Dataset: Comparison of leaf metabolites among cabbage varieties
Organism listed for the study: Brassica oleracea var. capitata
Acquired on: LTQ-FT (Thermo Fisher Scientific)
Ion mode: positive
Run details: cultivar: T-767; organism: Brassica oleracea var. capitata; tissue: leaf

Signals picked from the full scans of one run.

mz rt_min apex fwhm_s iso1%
359.744 20.73 1.2e4 14 -
324.206 20.73 1.0e4 26 -
420.018 20.76 2.3e4 7 -
418.011 20.76 2.1e4 7 -
469.339 20.76 8.7e3 60 -
239.212 20.76 7.5e3 20 -
822.318 20.79 1.6e4 9 -
610.273 20.79 1.5e4 12 -
359.749 20.79 1.3e4 18 -
726.359 20.79 1.3e4 20 -
143.118 20.79 1.1e4 21 -
223.592 20.79 8.8e3 26 -
223.594 20.79 8.0e3 12 -
609.234 20.79 6.7e3 19 -
1120.648 20.79 6.2e3 18 -
195.087 20.82 1.4e4 40 -
199.029 20.85 1.0e4 10 -
541.281 20.88 1.8e4 21 -
1119.648 20.88 1.3e4 88 -
1139.650 20.96 1.4e4 39 -
324.207 20.96 1.0e4 22 -
199.029 20.98 1.4e4 11 -
610.210 20.98 1.3e4 97 -
294.263 20.98 9.9e3 13 -
378.039 21.01 4.1e4 134 -
308.112 21.01 2.1e4 9 -
195.087 21.01 1.6e4 14 -
380.038 21.01 9.8e3 27 -
818.913 21.04 1.7e4 15 -
308.000 21.04 1.3e4 69 -
142.097 21.04 7.6e3 24 -
1080.354 21.07 3.3e4 9 -
540.592 21.07 8.1e3 7 -
812.418 21.10 1.4e4 11 -
338.116 21.13 3.4e4 7 -
199.029 21.18 1.2e4 66 -
207.159 21.18 1.1e4 15 -
224.185 21.21 2.0e4 24 -
359.749 21.21 1.3e4 23 -
1121.730 21.21 1.3e4 68 -
1119.658 21.28 1.0e4 27 -
609.234 21.28 5.2e3 18 -
381.035 21.31 2.5e4 49 -
382.029 21.31 2.4e4 52 -
249.206 21.31 2.1e4 27 -
551.852 21.31 1.6e4 76 -
198.185 21.31 1.2e4 26 -
207.159 21.31 7.7e3 15 -
266.235 21.38 7.3e3 21 -
294.264 21.46 1.5e4 62 -
1104.705 21.46 9.6e3 67 -
142.097 21.46 9.6e3 50 -
212.118 21.49 2.6e4 11 -
391.284 21.49 1.2e4 61 -
495.114 21.49 8.6e3 20 -
252.217 21.49 7.1e3 19 -
239.212 21.49 7.0e3 7 -
381.035 21.52 2.5e4 39 -
446.291 21.52 2.0e4 11 -
1140.655 21.52 7.7e3 11 -
224.185 21.55 2.1e4 26 -
249.206 21.58 1.6e4 8 -
143.118 21.58 1.3e4 24 -
309.997 21.58 1.2e4 93 -
469.348 21.58 7.6e3 48 -
198.185 21.71 1.3e4 21 -
382.029 21.75 1.9e4 11 -
249.206 21.75 1.8e4 21 -
143.118 21.75 1.7e4 24 -
1146.752 21.78 2.4e4 68 -
834.406 21.78 1.2e4 17 -
612.288 21.78 1.0e4 59 -
1119.647 21.82 1.4e4 81 -
610.305 21.82 1.1e4 120 -
382.029 21.93 1.8e4 13 -
539.620 21.93 1.5e4 30 -
1147.756 21.96 1.6e4 24 -
198.185 21.96 1.4e4 73 -
359.746 21.96 1.1e4 8 -
1123.597 21.96 8.9e3 52 -
324.207 21.96 6.8e3 15 -
309.997 22.00 1.1e4 13 -
142.097 22.00 8.9e3 28 -
269.809 22.03 1.1e4 32 -
610.273 22.08 2.4e4 106 -
308.000 22.11 1.2e4 45 -
164.019 22.15 2.3e4 12 -
382.029 22.15 1.6e4 14 -
309.997 22.15 1.1e4 23 -
143.118 22.18 1.1e4 11 -
1102.622 22.18 9.1e3 83 -
223.595 22.18 8.4e3 21 -
1140.654 22.21 1.1e4 23 -
1118.763 22.21 9.4e3 47 -
539.613 22.24 1.5e4 21 -
269.815 22.24 1.1e4 21 -
811.877 22.24 1.1e4 14 -
540.604 22.24 9.0e3 26 -
381.035 22.27 2.7e4 14 -
249.206 22.27 1.7e4 8 -
269.812 22.27 1.1e4 56 -
811.400 22.31 2.8e4 43 -
359.749 22.31 1.6e4 54 -
224.185 22.34 2.0e4 28 -
469.347 22.37 9.6e3 32 -
283.057 22.40 2.9e4 8 -
1104.703 22.40 1.1e4 10 -
1119.767 22.40 5.7e3 28 -
381.035 22.47 2.2e4 23 -
195.087 22.47 1.4e4 48 -
308.000 22.47 1.4e4 11 -
199.029 22.47 9.4e3 19 -
726.359 22.50 1.5e4 104 -
812.418 22.50 1.1e4 43 -
811.877 22.50 7.8e3 24 -
224.185 22.55 1.9e4 14 -
359.752 22.55 1.4e4 48 -
609.233 22.55 7.9e3 54 -
249.206 22.59 1.9e4 13 -
143.118 22.62 1.1e4 19 -
458.217 22.67 2.2e4 8 -
495.114 22.67 1.3e4 28 -
493.117 22.69 1.3e4 10 -
199.029 22.72 1.1e4 10 -
377.047 22.72 9.4e3 26 -
540.593 22.72 7.9e3 18 -
143.118 22.78 1.2e4 34 -
811.903 22.80 1.6e4 44 -
267.236 22.80 9.2e3 23 -
551.351 22.83 2.6e4 43 -
541.280 22.83 1.6e4 42 -
915.319 22.83 1.1e4 13 -
781.329 22.88 2.1e4 8 -
382.029 22.88 1.9e4 11 -
914.349 22.88 1.8e4 11 52
380.039 22.91 1.4e4 26 -
1124.597 22.91 9.9e3 21 -
376.060 22.91 8.1e3 9 -
324.207 22.91 7.8e3 7 -
611.300 22.91 5.3e3 20 -
500.177 22.94 2.9e4 9 -
351.155 22.94 2.7e4 7 -
962.958 22.94 2.4e4 10 67
249.206 22.94 2.3e4 24 -
681.127 22.94 2.1e4 8 -
914.317 22.94 2.0e4 13 -
633.168 22.94 1.7e4 7 -
381.035 22.96 2.7e4 20 -
716.229 22.96 2.6e4 7 -
628.202 22.96 2.5e4 8 -
411.135 22.96 1.2e4 10 -
391.284 22.96 1.1e4 32 -
628.236 22.96 1.1e4 10 -
223.597 22.96 1.0e4 25 -
309.997 22.99 1.8e4 18 -
411.128 22.99 1.3e4 13 -
810.452 22.99 5.7e3 21 -
225.148 23.05 3.2e4 6 -
195.088 23.05 1.3e4 31 -
727.258 23.09 1.5e4 12 -
1104.703 23.13 9.5e3 14 -
267.235 23.16 7.1e3 12 -
540.597 23.16 6.4e3 15 -
540.604 23.19 8.7e3 17 -
382.029 23.22 1.7e4 25 -
551.854 23.22 1.2e4 11 -
376.017 23.22 5.1e3 12 -
469.339 23.25 6.1e3 17 -
249.206 23.28 1.9e4 26 -
532.183 23.33 3.0e4 8 -
532.166 23.33 2.9e4 8 -
381.035 23.33 2.7e4 20 -
425.596 23.33 1.8e4 10 -
195.087 23.33 1.3e4 26 -
610.305 23.33 8.2e3 28 -
378.017 23.33 5.7e3 16 -
1107.364 23.36 3.4e4 10 -
143.118 23.36 1.1e4 33 -
465.165 23.39 3.6e4 7 -
944.382 23.39 3.0e4 12 -
336.100 23.39 2.8e4 9 -
713.135 23.39 2.8e4 7 -
711.138 23.39 2.2e4 9 -
224.185 23.39 1.8e4 34 -
381.165 23.39 1.3e4 12 -
1102.620 23.39 7.6e3 29 -
999.318 23.41 3.7e4 9 59
425.098 23.41 3.0e4 7 -
353.126 23.41 2.6e4 12 -
408.061 23.41 1.1e4 9 -
811.879 23.41 1.1e4 19 -
198.185 23.44 1.1e4 23 -
1118.764 23.48 9.4e3 88 -
269.812 23.56 1.6e4 66 -
810.453 23.56 1.0e4 48 -
469.347 23.56 7.7e3 24 -
1123.601 23.59 9.7e3 32 -
381.035 23.62 2.7e4 22 -
492.207 23.62 2.7e4 9 -
249.206 23.62 2.1e4 20 -
